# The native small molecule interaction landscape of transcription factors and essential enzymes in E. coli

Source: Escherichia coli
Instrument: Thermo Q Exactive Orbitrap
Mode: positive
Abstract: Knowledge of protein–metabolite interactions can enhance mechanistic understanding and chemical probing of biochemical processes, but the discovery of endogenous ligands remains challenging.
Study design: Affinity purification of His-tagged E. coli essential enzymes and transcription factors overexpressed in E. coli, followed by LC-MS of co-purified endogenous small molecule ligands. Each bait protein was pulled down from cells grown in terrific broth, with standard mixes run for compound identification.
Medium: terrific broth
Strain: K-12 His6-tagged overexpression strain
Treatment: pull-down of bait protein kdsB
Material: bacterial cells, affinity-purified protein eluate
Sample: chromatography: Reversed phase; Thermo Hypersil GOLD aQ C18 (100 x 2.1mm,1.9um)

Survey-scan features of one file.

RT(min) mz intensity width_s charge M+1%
6.58 118.088 3.8e5 11 - -
6.58 235.139 1.9e5 12 - -
6.58 397.111 9.7e4 11 - -
6.60 425.376 5.0e5 9 1 23
6.60 218.189 1.2e5 41 - -
6.60 441.371 9.4e4 9 - -
6.62 458.338 3.8e5 7 1 27
6.66 361.149 3.2e5 60 - -
6.66 364.148 3.1e5 71 - -
6.72 118.089 5.2e5 10 - -
6.74 363.147 1.8e5 69 - -
6.76 425.376 2.8e6 5 1 24
6.76 441.371 5.2e5 4 - -
6.80 534.354 2.3e5 10 1 37
6.80 203.243 1.6e5 30 - -
6.82 651.388 1.7e5 7 - -
6.86 117.147 2.3e5 45 - -
6.89 322.185 3.3e5 79 - -
6.89 363.132 1.1e5 27 - -
6.89 118.259 1.1e5 30 - -
6.89 381.127 1.0e5 35 - -
6.89 1067.415 9.5e4 23 - -
6.89 121.130 9.2e4 20 - -
6.91 578.381 4.0e5 6 1 41
6.91 468.331 1.2e5 37 - -
6.93 118.088 4.8e5 22 - -
6.95 116.143 2.6e6 46 - -
6.95 118.156 3.8e5 10 - -
6.95 235.330 2.3e5 7 - -
6.95 366.149 2.1e5 67 - -
6.97 367.148 4.8e5 59 - -
6.97 622.406 3.7e5 6 1 37
6.97 268.256 2.3e5 358 - -
7.01 666.433 1.9e5 5 - -
7.03 238.245 1.9e5 27 - -
7.05 365.147 3.3e5 62 - -
7.05 319.189 1.7e5 63 - -
7.05 710.458 1.3e5 5 - -
7.07 141.107 2.2e5 24 - -
7.07 754.484 1.7e5 5 - -
7.07 265.364 1.4e5 94 - -
7.07 564.365 9.8e4 5 - -
7.09 365.133 1.3e5 32 - -
7.11 258.223 5.2e5 57 - -
7.11 235.138 2.2e5 7 - -
7.11 1067.353 1.6e5 405 - -
7.13 369.150 2.0e5 78 - -
7.13 118.092 1.3e5 26 - -
7.13 403.109 1.2e5 51 - -
7.13 362.133 9.8e4 25 - -
7.15 343.295 1.2e6 6 1 24
7.15 460.410 8.3e5 6 1 28
7.15 118.156 6.7e5 9 - -
7.15 444.415 4.6e5 6 - -
7.15 192.174 1.3e5 61 - -
7.17 554.295 1.9e5 5 - -
7.17 141.102 1.3e5 5 - -
7.21 652.417 1.6e5 5 - -
7.25 469.403 2.4e8 5 1 27
7.25 485.398 5.7e7 5 1 28
7.25 501.392 2.0e7 6 1 28
7.25 501.408 7.5e6 7 1 31
7.25 517.402 2.3e6 7 1 31
7.25 533.397 9.4e5 7 1 25
7.25 441.371 5.7e5 5 - -
7.25 390.264 5.6e5 4 - -
7.25 507.379 2.8e5 5 - -
7.25 622.407 1.9e5 7 - -
7.25 155.154 1.9e5 29 - -
7.27 574.264 6.6e5 5 - -
7.27 523.374 5.8e5 8 1 24
7.27 789.529 4.0e5 6 - -
7.29 118.087 4.5e5 11 - -
7.29 666.433 2.7e5 8 - -
7.29 710.459 2.3e5 7 - -
7.29 740.468 1.5e5 5 - -
7.29 255.219 1.2e5 7 - -
7.31 409.161 1.1e6 5 - -
7.31 141.102 1.2e5 5 - -
7.33 488.300 2.5e6 5 1 37
7.33 525.429 1.7e6 5 1 40
7.33 526.277 1.1e6 5 1 24
7.33 541.424 6.3e5 5 - -
7.33 504.294 5.0e5 5 - -
7.33 798.511 2.3e5 11 - -
7.33 755.488 1.0e5 8 - -
7.35 600.446 3.5e5 5 - -
7.35 616.441 2.3e5 6 - -
7.35 292.180 1.1e5 8 - -
7.37 515.423 1.3e7 7 1 31
7.37 531.418 3.0e6 8 1 29
7.37 547.413 1.6e6 8 1 41
7.37 644.472 4.2e5 5 - -
7.37 569.395 3.1e5 8 1 36
7.37 518.422 2.0e5 5 - -
7.37 842.537 1.9e5 11 - -
7.39 516.316 1.6e5 32 - -
7.41 118.089 7.5e5 24 - -
7.45 319.167 2.6e5 76 - -
7.45 105.138 1.2e5 10 - -
